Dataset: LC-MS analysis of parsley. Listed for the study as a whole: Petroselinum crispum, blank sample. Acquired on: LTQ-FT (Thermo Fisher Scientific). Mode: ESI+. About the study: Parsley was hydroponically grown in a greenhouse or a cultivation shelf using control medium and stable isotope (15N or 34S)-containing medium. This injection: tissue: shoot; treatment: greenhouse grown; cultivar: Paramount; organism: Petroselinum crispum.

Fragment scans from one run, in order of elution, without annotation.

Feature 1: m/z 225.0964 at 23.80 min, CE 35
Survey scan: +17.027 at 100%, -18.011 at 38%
|m/z|Rel. Int.|
|---|---|
|86.9913|5|
|118.9360|7|
|120.9547|4|
|146.9500|4|
|160.8493|5|
|164.9897|4|
|179.0113|5|
|184.0050|7|
|189.0973|9|
|206.9354|100|
|207.9517|7|
|209.0831|20|

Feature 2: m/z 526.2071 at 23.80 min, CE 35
|m/z|Rel. Int.|
|---|---|
|156.0981|33|
|166.0839|35|
|181.0564|34|
|214.2099|52|
|298.1738|34|
|321.6932|73|
|364.2053|18|
|380.9673|67|
|396.8403|25|
|408.1464|53|
|420.0646|30|
|428.0494|43|
|455.2845|37|
|465.5689|100|

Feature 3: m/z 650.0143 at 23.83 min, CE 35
|m/z|Rel. Int.|
|---|---|
|494.0093|36|
|498.2222|69|
|531.4211|87|
|558.0019|73|
|596.4576|32|
|613.5467|100|

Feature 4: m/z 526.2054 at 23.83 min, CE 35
|m/z|Rel. Int.|
|---|---|
|248.0543|20|
|300.2208|100|
|344.3888|67|
|377.8917|28|
|384.8746|37|
|394.3747|32|
|397.1742|33|
|405.0694|30|
|427.9834|24|
|434.7625|50|
|464.3364|22|
|466.8827|29|
|503.7830|33|
|506.2856|43|

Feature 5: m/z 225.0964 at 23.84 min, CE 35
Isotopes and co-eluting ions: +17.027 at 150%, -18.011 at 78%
|m/z|Rel. Int.|
|---|---|
|119.0240|6|
|146.9918|5|
|179.1166|4|
|183.9777|7|
|189.0693|6|
|197.1129|4|
|206.9710|100|
|208.0295|6|
|208.9957|19|

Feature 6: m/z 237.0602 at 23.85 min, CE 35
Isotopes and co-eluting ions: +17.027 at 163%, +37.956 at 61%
|m/z|Rel. Int.|
|---|---|
|146.0825|100|
|166.0601|72|
|167.1436|9|
|180.1356|22|
|181.0930|10|
|190.1399|14|
|191.2321|31|
|192.0901|86|
|193.0683|11|
|195.2136|11|
|209.2075|51|
|219.1294|85|
|219.9432|66|
|220.9129|23|

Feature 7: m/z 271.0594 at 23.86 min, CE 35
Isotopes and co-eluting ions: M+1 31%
|m/z|Rel. Int.|
|---|---|
|118.9879|6|
|145.0153|4|
|152.9984|47|
|154.0057|5|
|163.0616|4|
|202.9640|28|
|210.9898|4|
|224.9425|7|
|229.1137|12|
|230.0395|8|
|243.1622|11|
|252.1674|15|
|253.0600|28|
|271.0565|100|

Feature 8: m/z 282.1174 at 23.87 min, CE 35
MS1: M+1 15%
|m/z|Rel. Int.|
|---|---|
|98.9362|12|
|150.0886|30|
|174.0445|20|
|192.9012|14|
|199.8277|100|
|207.1159|13|
|208.1978|12|
|236.0582|58|
|237.0833|19|
|245.2496|21|
|263.2022|16|
|264.1645|48|
|265.2451|24|
|266.0720|53|

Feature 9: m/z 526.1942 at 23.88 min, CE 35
|m/z|Rel. Int.|
|---|---|
|181.8208|21|
|282.2867|21|
|346.1290|67|
|350.1323|26|
|364.1019|51|
|365.0709|37|
|403.1959|32|
|404.8512|29|
|406.1870|43|
|408.2306|15|
|466.0870|27|
|467.2021|26|
|507.8979|100|
|509.1461|15|

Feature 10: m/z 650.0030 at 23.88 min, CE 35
|m/z|Rel. Int.|
|---|---|
|471.7609|30|
|486.8804|39|
|517.3189|23|
|518.9611|39|
|544.7801|19|
|550.0650|19|
|583.4553|84|
|613.3035|100|

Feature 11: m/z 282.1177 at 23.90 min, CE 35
|m/z|Rel. Int.|
|---|---|
|150.0326|14|
|170.1044|12|
|173.9474|20|
|192.8857|13|
|199.8992|63|
|201.1714|10|
|235.9579|35|
|237.1506|24|
|239.8441|12|
|262.2528|10|
|264.0523|100|
|264.9789|18|
|266.1503|46|
|268.1727|12|

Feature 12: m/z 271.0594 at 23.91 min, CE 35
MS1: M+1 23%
|m/z|Rel. Int.|
|---|---|
|118.9702|9|
|121.0116|12|
|144.9527|19|
|152.9531|100|
|202.9990|58|
|210.0020|12|
|225.1710|16|
|229.1388|28|
|229.9346|9|
|235.0915|14|
|243.1647|17|
|252.1699|37|
|253.0897|55|
|253.9584|10|

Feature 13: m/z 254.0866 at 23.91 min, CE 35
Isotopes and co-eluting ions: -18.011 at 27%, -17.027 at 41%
|m/z|Rel. Int.|
|---|---|
|135.9594|5|
|146.1222|7|
|150.1209|5|
|176.0826|10|
|194.1199|8|
|206.0560|9|
|208.1541|17|
|210.0108|31|
|218.2086|23|
|218.9280|76|
|235.1768|7|
|236.1221|76|
|236.8133|100|

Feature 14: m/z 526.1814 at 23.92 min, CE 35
|m/z|Rel. Int.|
|---|---|
|237.8630|20|
|250.0583|20|
|263.1690|19|
|328.0659|42|
|346.7058|75|
|350.0361|18|
|364.1198|39|
|379.1212|19|
|407.8029|18|
|465.8752|56|
|508.1789|100|

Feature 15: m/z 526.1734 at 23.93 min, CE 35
|m/z|Rel. Int.|
|---|---|
|181.9499|53|
|195.0699|8|
|273.1161|17|
|304.8776|31|
|346.4191|64|
|364.1150|43|
|377.8359|18|
|391.0600|22|
|392.0585|28|
|409.8903|11|
|434.3596|22|
|445.9368|11|
|466.3551|11|
|508.2851|100|

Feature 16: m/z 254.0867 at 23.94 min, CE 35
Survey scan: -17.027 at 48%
|m/z|Rel. Int.|
|---|---|
|176.1226|8|
|194.0647|9|
|206.0515|11|
|207.9915|11|
|210.0873|20|
|218.7735|100|
|236.1768|64|
|236.8864|91|

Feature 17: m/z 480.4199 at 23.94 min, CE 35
|m/z|Rel. Int.|
|---|---|
|179.2012|22|
|282.0204|30|
|305.1496|26|
|311.1716|28|
|318.1217|87|
|319.0852|33|
|348.0246|32|
|348.8843|57|
|365.9460|28|
|381.9729|45|
|389.7068|36|
|436.0904|35|
|450.0934|28|
|462.1975|100|

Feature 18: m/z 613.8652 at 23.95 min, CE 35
|m/z|Rel. Int.|
|---|---|
|355.0933|68|
|356.2418|8|
|369.2463|5|
|409.1748|4|
|451.1962|4|
|466.0436|4|
|484.1107|100|
|485.1513|11|
|595.2159|19|
|596.2820|5|

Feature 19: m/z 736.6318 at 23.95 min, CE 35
|m/z|Rel. Int.|
|---|---|
|456.0906|21|
|528.1316|96|
|546.1649|19|
|574.0057|34|
|699.9334|30|
|705.7558|100|
|718.1315|67|

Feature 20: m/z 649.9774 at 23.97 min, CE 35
|m/z|Rel. Int.|
|---|---|
|307.2657|18|
|381.1497|29|
|438.3492|37|
|516.0305|100|
|532.2755|69|
|631.4471|60|

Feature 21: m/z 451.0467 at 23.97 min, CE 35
|m/z|Rel. Int.|
|---|---|
|271.0695|19|
|289.1421|19|
|318.9669|19|
|322.2907|15|
|330.1239|27|
|342.2402|21|
|359.0497|22|
|369.0617|21|
|391.0432|85|
|392.1323|16|
|393.0771|16|
|407.0817|42|
|433.1347|100|
|439.3882|28|

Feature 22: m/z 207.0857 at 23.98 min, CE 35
|m/z|Rel. Int.|
|---|---|
|88.9318|21|
|110.9919|4|
|127.0034|13|
|129.0216|16|
|132.9571|48|
|144.9422|30|
|146.9312|14|
|151.0490|100|
|160.9283|20|
|171.0104|5|
|176.0240|4|
|179.0066|5|
|188.9930|69|

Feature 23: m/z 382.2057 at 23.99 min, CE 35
|m/z|Rel. Int.|
|---|---|
|132.0311|100|
|139.8896|16|
|220.2493|22|
|234.9987|62|
|252.9280|55|
|289.9893|23|
|294.0436|29|
|317.9823|14|
|320.2053|54|
|335.9341|28|
|338.0565|22|
|347.0060|85|
|364.0320|94|
|365.1027|41|

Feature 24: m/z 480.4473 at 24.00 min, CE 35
|m/z|Rel. Int.|
|---|---|
|196.9260|32|
|299.9382|45|
|300.9495|19|
|305.2242|44|
|307.0913|23|
|318.1161|100|
|333.2600|25|
|348.1281|42|
|351.2654|44|
|389.8063|26|
|441.1118|34|
|461.4604|49|
|462.4549|58|
|463.3423|23|

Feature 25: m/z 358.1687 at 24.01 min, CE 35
|m/z|Rel. Int.|
|---|---|
|110.0381|15|
|148.1576|12|
|150.1191|9|
|151.0748|44|
|160.0341|9|
|177.9906|68|
|196.0509|100|
|272.1532|29|
|294.9823|21|
|298.0349|5|
|299.1629|7|
|314.1344|20|
|340.1850|31|
|340.9390|6|

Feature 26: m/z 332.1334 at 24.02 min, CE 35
|m/z|Rel. Int.|
|---|---|
|152.0182|7|
|170.0622|8|
|314.1201|100|

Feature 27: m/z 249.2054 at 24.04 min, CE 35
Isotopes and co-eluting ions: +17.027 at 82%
|m/z|Rel. Int.|
|---|---|
|101.0101|9|
|114.8704|30|
|116.9516|13|
|173.0737|100|
|174.9154|9|
|193.1312|4|
|203.0119|9|
|220.9593|6|
|231.1074|24|

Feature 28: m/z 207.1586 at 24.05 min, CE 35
|m/z|Rel. Int.|
|---|---|
|68.9179|4|
|88.9594|24|
|110.9035|5|
|126.9893|14|
|129.0161|9|
|133.0230|46|
|145.0734|27|
|146.9882|18|
|151.0791|100|
|160.9731|15|
|171.0066|7|
|178.8532|8|
|189.0033|66|

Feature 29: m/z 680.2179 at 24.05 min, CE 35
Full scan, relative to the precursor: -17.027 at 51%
|m/z|Rel. Int.|
|---|---|
|254.7988|15|
|307.0070|26|
|364.8169|100|
|394.9533|23|
|473.2807|24|
|479.3982|27|
|490.0359|13|
|492.9948|13|
|531.9722|28|
|544.0792|29|
|644.0397|14|
|645.0142|14|
|659.5449|13|
|662.3146|25|

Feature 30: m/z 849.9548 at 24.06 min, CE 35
|m/z|Rel. Int.|
|---|---|
|433.8463|100|
|639.0397|34|
|751.8975|55|
|787.6022|50|
